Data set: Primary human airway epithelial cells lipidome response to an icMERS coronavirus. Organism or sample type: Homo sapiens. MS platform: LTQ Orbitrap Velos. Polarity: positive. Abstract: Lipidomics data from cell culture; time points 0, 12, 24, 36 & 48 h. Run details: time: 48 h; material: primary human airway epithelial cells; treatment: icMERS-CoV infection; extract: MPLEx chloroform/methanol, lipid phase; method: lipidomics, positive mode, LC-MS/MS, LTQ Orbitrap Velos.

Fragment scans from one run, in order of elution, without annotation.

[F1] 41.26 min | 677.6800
    m/z 125.0001 (I=3)
    m/z 166.9079 (I=2)
    m/z 183.8634 (I=2)
    m/z 184.0736 (I=100)
    m/z 207.8977 (I=3)
    m/z 218.0936 (I=3)
    m/z 327.6599 (I=2)
    m/z 611.1219 (I=3)
    m/z 641.8781 (I=3)
    m/z 655.8798 (I=3)

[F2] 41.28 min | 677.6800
    m/z 184.0271 (I=4)
    m/z 304.3168 (I=2)
    m/z 321.2733 (I=3)
    m/z 338.3126 (I=46)
    m/z 339.3414 (I=100)
    m/z 340.3235 (I=52)
    m/z 340.9514 (I=2)
    m/z 659.5205 (I=7)
    m/z 660.5320 (I=3)
    m/z 661.6463 (I=3)

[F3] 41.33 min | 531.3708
    m/z 400.4780 (I=21)
    m/z 446.2180 (I=23)
    m/z 459.4764 (I=36)
    m/z 470.7226 (I=20)
    m/z 471.3777 (I=22)
    m/z 474.6812 (I=37)
    m/z 475.4401 (I=52)
    m/z 499.4251 (I=31)
    m/z 513.5082 (I=100)
    m/z 514.2471 (I=31)

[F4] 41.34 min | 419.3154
    m/z 71.0624 (I=9)
    m/z 85.0862 (I=24)
    m/z 127.0313 (I=85)
    m/z 148.9678 (I=5)
    m/z 261.1116 (I=3)
    m/z 275.0435 (I=100)
    m/z 293.1504 (I=58)
    m/z 297.2238 (I=5)
    m/z 363.2713 (I=7)
    m/z 401.3660 (I=7)

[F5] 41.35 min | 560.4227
    m/z 473.3385 (I=48)
    m/z 475.4082 (I=14)
    m/z 499.4422 (I=54)
    m/z 500.3884 (I=25)
    m/z 502.3735 (I=48)
    m/z 517.4265 (I=24)
    m/z 525.3758 (I=11)
    m/z 541.5027 (I=26)
    m/z 542.4821 (I=100)
    m/z 543.4504 (I=92)

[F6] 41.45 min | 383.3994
    m/z 281.2582 (I=20)
    m/z 284.3337 (I=18)
    m/z 285.3296 (I=43)
    m/z 295.2397 (I=14)
    m/z 323.1916 (I=16)
    m/z 338.2969 (I=19)
    m/z 347.3824 (I=16)
    m/z 355.4258 (I=16)
    m/z 365.3058 (I=100)
    m/z 366.3297 (I=28)

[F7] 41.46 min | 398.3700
    m/z 199.1176 (I=14)
    m/z 225.1023 (I=6)
    m/z 299.1437 (I=100)
    m/z 338.4138 (I=41)
    m/z 341.2608 (I=7)
    m/z 352.4377 (I=43)
    m/z 356.3082 (I=11)
    m/z 380.4240 (I=43)
    m/z 381.3272 (I=42)
    m/z 398.3716 (I=28)

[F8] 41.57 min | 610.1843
    m/z 149.0450 (I=14)
    m/z 221.0845 (I=23)
    m/z 239.0952 (I=18)
    m/z 281.0514 (I=10)
    m/z 285.0099 (I=27)
    m/z 299.0620 (I=23)
    m/z 355.0703 (I=100)
    m/z 400.9851 (I=9)
    m/z 415.0370 (I=10)
    m/z 418.9956 (I=8)

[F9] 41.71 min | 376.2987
    m/z 137.0831 (I=6)
    m/z 138.0356 (I=5)
    m/z 239.2631 (I=18)
    m/z 240.2914 (I=35)
    m/z 321.1772 (I=6)
    m/z 341.2440 (I=4)
    m/z 357.7702 (I=5)
    m/z 358.4360 (I=26)
    m/z 359.3135 (I=24)
    m/z 376.2972 (I=100)

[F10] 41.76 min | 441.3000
    m/z 283.0704 (I=13)
    m/z 315.2610 (I=47)
    m/z 323.3163 (I=29)
    m/z 329.2732 (I=20)
    m/z 357.3128 (I=15)
    m/z 381.1541 (I=14)
    m/z 383.3123 (I=26)
    m/z 385.3272 (I=17)
    m/z 423.2959 (I=100)
    m/z 424.3980 (I=27)

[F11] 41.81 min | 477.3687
    m/z 370.1831 (I=8)
    m/z 401.2787 (I=7)
    m/z 403.2597 (I=8)
    m/z 417.3018 (I=17)
    m/z 419.4687 (I=8)
    m/z 421.4333 (I=17)
    m/z 441.3231 (I=9)
    m/z 442.2695 (I=7)
    m/z 459.4165 (I=100)
    m/z 460.2935 (I=77)

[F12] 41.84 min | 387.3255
    m/z 173.1619 (I=10)
    m/z 201.1249 (I=100)
    m/z 219.1814 (I=6)
    m/z 255.2382 (I=4)
    m/z 267.2889 (I=6)
    m/z 329.3165 (I=9)
    m/z 331.2142 (I=6)
    m/z 352.4090 (I=8)
    m/z 369.4361 (I=27)
    m/z 370.4312 (I=43)

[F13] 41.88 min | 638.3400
    m/z 526.4180 (I=7)
    m/z 551.5181 (I=6)
    m/z 580.4174 (I=8)
    m/z 581.3729 (I=13)
    m/z 582.2977 (I=100)
    m/z 583.2645 (I=7)
    m/z 620.4332 (I=40)
    m/z 621.4842 (I=56)
    m/z 629.5328 (I=7)
    m/z 630.1647 (I=7)

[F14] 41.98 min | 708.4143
    m/z 184.0869 (I=91)
    m/z 371.1273 (I=56)
    m/z 609.7025 (I=22)
    m/z 621.4186 (I=27)
    m/z 647.9172 (I=26)
    m/z 648.8844 (I=24)
    m/z 649.5524 (I=27)
    m/z 650.5807 (I=28)
    m/z 690.5193 (I=100)
    m/z 691.5712 (I=46)

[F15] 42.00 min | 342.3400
    m/z 311.2948 (I=100)
    m/z 312.3269 (I=3)
    m/z 342.3371 (I=93)

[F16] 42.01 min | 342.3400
    m/z 311.3575 (I=100)
    m/z 324.3096 (I=10)
    m/z 325.2615 (I=5)

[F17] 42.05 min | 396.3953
    m/z 223.1935 (I=27)
    m/z 249.2325 (I=11)
    m/z 282.3517 (I=29)
    m/z 336.3337 (I=100)
    m/z 337.3604 (I=23)
    m/z 338.2908 (I=23)
    m/z 354.4202 (I=36)
    m/z 360.7598 (I=13)
    m/z 379.3369 (I=85)
    m/z 380.1555 (I=14)

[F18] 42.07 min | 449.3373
    m/z 193.2455 (I=7)
    m/z 195.2294 (I=4)
    m/z 354.2814 (I=5)
    m/z 389.3991 (I=10)
    m/z 391.3947 (I=11)
    m/z 393.3413 (I=9)
    m/z 403.4166 (I=11)
    m/z 431.4447 (I=100)
    m/z 432.3706 (I=18)
    m/z 433.1848 (I=10)

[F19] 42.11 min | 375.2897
    m/z 105.0377 (I=6)
    m/z 119.0564 (I=3)
    m/z 123.1108 (I=3)
    m/z 136.9895 (I=13)
    m/z 221.1901 (I=3)
    m/z 239.2095 (I=100)
    m/z 253.2585 (I=6)
    m/z 357.3718 (I=6)

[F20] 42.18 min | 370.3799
    m/z 281.1700 (I=9)
    m/z 282.0573 (I=11)
    m/z 310.3116 (I=11)
    m/z 314.3776 (I=19)
    m/z 325.3687 (I=30)
    m/z 340.1629 (I=10)
    m/z 352.4201 (I=100)
    m/z 353.2998 (I=33)
    m/z 354.9726 (I=8)
    m/z 362.0266 (I=7)

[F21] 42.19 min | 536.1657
    m/z 149.0452 (I=45)
    m/z 167.0558 (I=18)
    m/z 221.0847 (I=9)
    m/z 223.0640 (I=10)
    m/z 264.2692 (I=10)
    m/z 281.0517 (I=48)
    m/z 299.0624 (I=100)
    m/z 344.9773 (I=19)
    m/z 359.0293 (I=17)
    m/z 415.0374 (I=44)

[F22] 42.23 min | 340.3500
    m/z 200.2115 (I=2)
    m/z 213.2691 (I=2)
    m/z 242.2704 (I=5)
    m/z 256.2840 (I=3)
    m/z 280.2678 (I=3)
    m/z 284.2725 (I=4)
    m/z 303.3728 (I=3)
    m/z 305.3314 (I=47)
    m/z 322.3343 (I=19)
    m/z 323.3584 (I=100)

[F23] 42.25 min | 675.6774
    m/z 183.9904 (I=100)
    m/z 338.2936 (I=79)
    m/z 601.5945 (I=16)
    m/z 615.2326 (I=18)
    m/z 617.5656 (I=17)
    m/z 619.3951 (I=80)
    m/z 620.4208 (I=20)
    m/z 657.5022 (I=77)
    m/z 658.5187 (I=49)
    m/z 659.3486 (I=12)

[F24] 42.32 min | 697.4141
    m/z 323.3661 (I=8)
    m/z 577.6667 (I=19)
    m/z 599.5681 (I=100)
    m/z 623.5369 (I=5)
    m/z 637.4943 (I=24)
    m/z 638.5393 (I=21)
    m/z 639.4038 (I=6)
    m/z 655.4128 (I=8)
    m/z 679.5662 (I=28)
    m/z 680.3990 (I=50)

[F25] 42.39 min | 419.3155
    m/z 71.0968 (I=8)
    m/z 127.1115 (I=73)
    m/z 149.0577 (I=7)
    m/z 261.1506 (I=3)
    m/z 275.1017 (I=100)
    m/z 289.2278 (I=3)
    m/z 293.1313 (I=49)
    m/z 293.7348 (I=2)
    m/z 401.3995 (I=5)

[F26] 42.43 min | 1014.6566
    m/z 492.5690 (I=5)
    m/z 510.5438 (I=38)
    m/z 528.6089 (I=100)
    m/z 690.6552 (I=29)
    m/z 714.8805 (I=4)
    m/z 813.4978 (I=8)
    m/z 852.7891 (I=47)
    m/z 929.7009 (I=6)
    m/z 957.7126 (I=5)
    m/z 996.8961 (I=16)

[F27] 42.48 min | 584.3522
    m/z 323.2144 (I=15)
    m/z 361.2610 (I=6)
    m/z 371.1664 (I=21)
    m/z 373.1679 (I=17)
    m/z 524.2026 (I=6)
    m/z 528.3545 (I=5)
    m/z 541.3918 (I=6)
    m/z 565.5887 (I=10)
    m/z 566.5488 (I=43)
    m/z 567.3917 (I=100)

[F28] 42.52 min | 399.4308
    m/z 129.0522 (I=3)
    m/z 199.0718 (I=10)
    m/z 255.1442 (I=20)
    m/z 273.1570 (I=6)
    m/z 299.1683 (I=100)
    m/z 300.3068 (I=5)
    m/z 321.1642 (I=6)
    m/z 324.3770 (I=5)
    m/z 381.3224 (I=22)
    m/z 382.3090 (I=6)

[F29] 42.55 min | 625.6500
    m/z 312.3069 (I=48)
    m/z 313.2920 (I=100)
    m/z 314.3091 (I=53)
    m/z 566.5149 (I=2)
    m/z 607.4547 (I=8)

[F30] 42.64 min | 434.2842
    m/z 105.0594 (I=18)
    m/z 233.1290 (I=7)
    m/z 235.1387 (I=16)
    m/z 311.2019 (I=100)
    m/z 322.9690 (I=3)
    m/z 339.2570 (I=4)
    m/z 416.4067 (I=6)
    m/z 417.3791 (I=3)

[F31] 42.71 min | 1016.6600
    m/z 528.6295 (I=90)
    m/z 529.6287 (I=75)
    m/z 530.6750 (I=81)
    m/z 691.6617 (I=44)
    m/z 692.7755 (I=61)
    m/z 852.6777 (I=45)
    m/z 854.7192 (I=100)
    m/z 931.5718 (I=34)
    m/z 998.5204 (I=72)
    m/z 999.6422 (I=63)

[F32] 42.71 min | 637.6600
    m/z 117.0702 (I=9)
    m/z 155.2000 (I=5)
    m/z 163.0754 (I=13)
    m/z 206.1846 (I=5)
    m/z 217.0667 (I=5)
    m/z 238.8686 (I=5)
    m/z 271.1121 (I=5)
    m/z 341.8727 (I=5)
    m/z 525.1840 (I=19)
    m/z 581.2431 (I=100)

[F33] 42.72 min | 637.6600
    m/z 312.3196 (I=17)
    m/z 326.3577 (I=100)
    m/z 327.2180 (I=3)
    m/z 525.3110 (I=3)
    m/z 579.4578 (I=4)
    m/z 581.2914 (I=72)
    m/z 582.3146 (I=18)
    m/z 619.6233 (I=15)
    m/z 620.5501 (I=7)
    m/z 629.2858 (I=7)

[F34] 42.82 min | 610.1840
    m/z 149.0452 (I=44)
    m/z 167.0557 (I=18)
    m/z 221.0847 (I=45)
    m/z 239.0952 (I=33)
    m/z 281.0517 (I=21)
    m/z 285.0101 (I=93)
    m/z 299.0622 (I=52)
    m/z 355.0706 (I=100)
    m/z 400.9856 (I=20)
    m/z 418.9965 (I=19)

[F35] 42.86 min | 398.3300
    m/z 107.0745 (I=42)
    m/z 135.0215 (I=24)
    m/z 137.0100 (I=47)
    m/z 299.2230 (I=17)
    m/z 338.3311 (I=15)
    m/z 339.3094 (I=13)
    m/z 352.3602 (I=100)
    m/z 368.4064 (I=20)
    m/z 380.2948 (I=99)
    m/z 381.3048 (I=40)

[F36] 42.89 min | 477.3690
    m/z 123.0332 (I=11)
    m/z 392.3339 (I=11)
    m/z 401.3316 (I=13)
    m/z 403.3916 (I=10)
    m/z 417.2562 (I=19)
    m/z 419.4099 (I=24)
    m/z 421.3210 (I=12)
    m/z 441.5150 (I=24)
    m/z 459.3691 (I=100)
    m/z 460.3300 (I=100)

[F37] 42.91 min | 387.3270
    m/z 173.2232 (I=8)
    m/z 201.1508 (I=100)
    m/z 202.1591 (I=2)
    m/z 219.1752 (I=12)
    m/z 267.3038 (I=4)
    m/z 331.2753 (I=5)
    m/z 345.2912 (I=2)
    m/z 351.4157 (I=2)
    m/z 369.3684 (I=61)
    m/z 370.4591 (I=6)

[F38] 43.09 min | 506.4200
    m/z 108.0446 (I=11)
    m/z 173.9512 (I=8)
    m/z 207.1383 (I=7)
    m/z 300.3256 (I=21)
    m/z 368.2195 (I=6)
    m/z 438.3004 (I=100)
    m/z 460.3926 (I=20)
    m/z 488.4505 (I=7)
    m/z 488.9487 (I=35)
    m/z 506.4213 (I=37)

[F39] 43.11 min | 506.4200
    m/z 365.3274 (I=8)
    m/z 394.3966 (I=11)
    m/z 418.1950 (I=9)
    m/z 438.3725 (I=68)
    m/z 460.4558 (I=27)
    m/z 470.4038 (I=14)
    m/z 471.3358 (I=10)
    m/z 478.4024 (I=14)
    m/z 488.4500 (I=100)
    m/z 489.2845 (I=35)

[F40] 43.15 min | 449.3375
    m/z 165.1280 (I=7)
    m/z 361.3909 (I=5)
    m/z 389.4002 (I=15)
    m/z 391.4392 (I=8)
    m/z 393.3634 (I=8)
    m/z 404.3099 (I=6)
    m/z 413.4165 (I=10)
    m/z 431.4765 (I=100)
    m/z 432.5307 (I=17)
    m/z 433.3254 (I=6)

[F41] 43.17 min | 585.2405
    m/z 211.2306 (I=7)
    m/z 212.1240 (I=13)
    m/z 340.0251 (I=6)
    m/z 341.0504 (I=3)
    m/z 525.4084 (I=3)
    m/z 528.4773 (I=2)
    m/z 551.5042 (I=3)
    m/z 567.5334 (I=10)
    m/z 569.0713 (I=100)

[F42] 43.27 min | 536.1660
    m/z 149.0450 (I=44)
    m/z 167.0557 (I=18)
    m/z 221.0844 (I=9)
    m/z 223.0639 (I=9)
    m/z 239.0951 (I=7)
    m/z 281.0514 (I=46)
    m/z 299.0621 (I=100)
    m/z 344.9766 (I=18)
    m/z 359.0291 (I=16)
    m/z 415.0370 (I=43)

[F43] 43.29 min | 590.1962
    m/z 95.0870 (I=6)
    m/z 97.1023 (I=6)
    m/z 121.0647 (I=6)
    m/z 133.0861 (I=27)
    m/z 247.2054 (I=12)
    m/z 291.2311 (I=22)
    m/z 311.2583 (I=43)
    m/z 394.1909 (I=73)
    m/z 395.1948 (I=32)
    m/z 590.1946 (I=100)

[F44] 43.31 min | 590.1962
    m/z 280.1540 (I=50)
    m/z 311.2610 (I=19)
    m/z 394.2157 (I=13)
    m/z 395.2871 (I=7)
    m/z 396.2461 (I=6)
    m/z 530.3624 (I=4)
    m/z 532.5223 (I=6)
    m/z 571.6257 (I=8)
    m/z 572.5802 (I=50)
    m/z 573.4330 (I=100)

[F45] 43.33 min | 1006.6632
    m/z 599.3464 (I=13)
    m/z 709.4343 (I=37)
    m/z 731.5582 (I=16)
    m/z 747.4425 (I=10)
    m/z 764.8167 (I=34)
    m/z 765.4532 (I=83)
    m/z 803.6183 (I=13)
    m/z 820.0157 (I=8)
    m/z 821.3982 (I=100)
    m/z 877.4076 (I=8)

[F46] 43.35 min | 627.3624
    m/z 167.0160 (I=7)
    m/z 193.0543 (I=9)
    m/z 221.0703 (I=19)
    m/z 297.2013 (I=7)
    m/z 309.1125 (I=10)
    m/z 325.2105 (I=13)
    m/z 429.2575 (I=40)
    m/z 505.2466 (I=100)
    m/z 549.4388 (I=6)
    m/z 609.5135 (I=9)

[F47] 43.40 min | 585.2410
    m/z 211.1649 (I=21)
    m/z 340.0002 (I=14)
    m/z 567.4953 (I=19)
    m/z 568.2790 (I=100)

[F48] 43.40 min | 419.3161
    m/z 127.1027 (I=52)
    m/z 148.9563 (I=8)
    m/z 273.1206 (I=2)
    m/z 275.0716 (I=100)
    m/z 293.1434 (I=28)
    m/z 401.3637 (I=2)

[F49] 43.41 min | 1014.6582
    m/z 492.4415 (I=5)
    m/z 510.5345 (I=19)
    m/z 528.5795 (I=100)
    m/z 688.4561 (I=4)
    m/z 690.5199 (I=34)
    m/z 852.6968 (I=73)
    m/z 925.5316 (I=4)
    m/z 929.6461 (I=6)
    m/z 938.7135 (I=5)
    m/z 996.6644 (I=18)

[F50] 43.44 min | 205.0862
    m/z 85.0930 (I=7)
    m/z 135.1697 (I=11)
    m/z 145.1403 (I=21)
    m/z 147.1084 (I=6)
    m/z 149.1644 (I=100)
    m/z 163.1938 (I=51)
    m/z 177.1679 (I=14)
    m/z 188.2195 (I=49)
    m/z 198.1920 (I=10)
    m/z 201.0862 (I=3)

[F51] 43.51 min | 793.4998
    m/z 337.3511 (I=4)
    m/z 359.2448 (I=5)
    m/z 431.2562 (I=9)
    m/z 455.1943 (I=4)
    m/z 457.2448 (I=100)
    m/z 459.3413 (I=3)
    m/z 483.2515 (I=15)
    m/z 775.5835 (I=12)

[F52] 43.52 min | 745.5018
    m/z 117.0701 (I=9)
    m/z 120.9662 (I=11)
    m/z 124.9375 (I=4)
    m/z 184.0735 (I=100)
    m/z 185.0773 (I=10)
    m/z 286.2443 (I=6)
    m/z 339.2887 (I=6)
    m/z 340.2942 (I=4)
    m/z 341.2969 (I=4)
    m/z 463.2202 (I=15)

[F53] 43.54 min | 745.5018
    m/z 184.0702 (I=23)
    m/z 405.2090 (I=13)
    m/z 406.2621 (I=11)
    m/z 460.3744 (I=11)
    m/z 461.3698 (I=14)
    m/z 604.6443 (I=43)
    m/z 685.5958 (I=14)
    m/z 727.5175 (I=33)
    m/z 728.6327 (I=16)
    m/z 745.4946 (I=100)

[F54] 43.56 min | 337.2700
    m/z 95.0594 (I=20)
    m/z 109.0924 (I=23)
    m/z 165.1721 (I=25)
    m/z 189.2251 (I=17)
    m/z 245.2028 (I=92)
    m/z 263.2531 (I=48)
    m/z 277.1702 (I=22)
    m/z 291.3409 (I=18)
    m/z 301.3109 (I=25)
    m/z 319.2660 (I=100)

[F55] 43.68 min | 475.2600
    m/z 129.0210 (I=16)
    m/z 207.0813 (I=89)
    m/z 299.1183 (I=43)
    m/z 313.1303 (I=40)
    m/z 341.1841 (I=9)
    m/z 355.2030 (I=29)
    m/z 417.3232 (I=8)
    m/z 419.1587 (I=100)
    m/z 457.3661 (I=21)
    m/z 458.2862 (I=9)

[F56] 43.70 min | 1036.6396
    m/z 365.1053 (I=1)
    m/z 509.1521 (I=2)
    m/z 527.1597 (I=2)
    m/z 712.5297 (I=2)
    m/z 874.5865 (I=38)
    m/z 875.5895 (I=7)
    m/z 1036.6414 (I=100)

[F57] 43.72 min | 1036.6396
    m/z 874.6952 (I=100)
    m/z 875.6857 (I=56)
    m/z 1018.6147 (I=6)
    m/z 1019.8149 (I=8)

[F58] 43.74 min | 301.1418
    m/z 202.0773 (I=11)
    m/z 240.2342 (I=30)
    m/z 241.1384 (I=14)
    m/z 243.2017 (I=21)
    m/z 245.3094 (I=12)
    m/z 255.2233 (I=35)
    m/z 257.1925 (I=14)
    m/z 259.1314 (I=11)
    m/z 282.3292 (I=20)
    m/z 283.2685 (I=100)

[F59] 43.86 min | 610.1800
    m/z 149.0451 (I=9)
    m/z 221.0847 (I=17)
    m/z 239.0953 (I=14)
    m/z 281.0516 (I=7)
    m/z 285.0100 (I=10)
    m/z 299.0622 (I=18)
    m/z 355.0706 (I=100)
    m/z 400.9856 (I=6)
    m/z 415.0372 (I=11)
    m/z 418.9959 (I=5)

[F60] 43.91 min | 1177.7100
    m/z 723.5586 (I=2)
    m/z 724.5619 (I=2)
    m/z 884.6104 (I=14)
    m/z 885.6123 (I=41)
    m/z 886.6143 (I=100)
    m/z 1133.7200 (I=10)
    m/z 1159.7041 (I=3)
    m/z 1177.7091 (I=11)
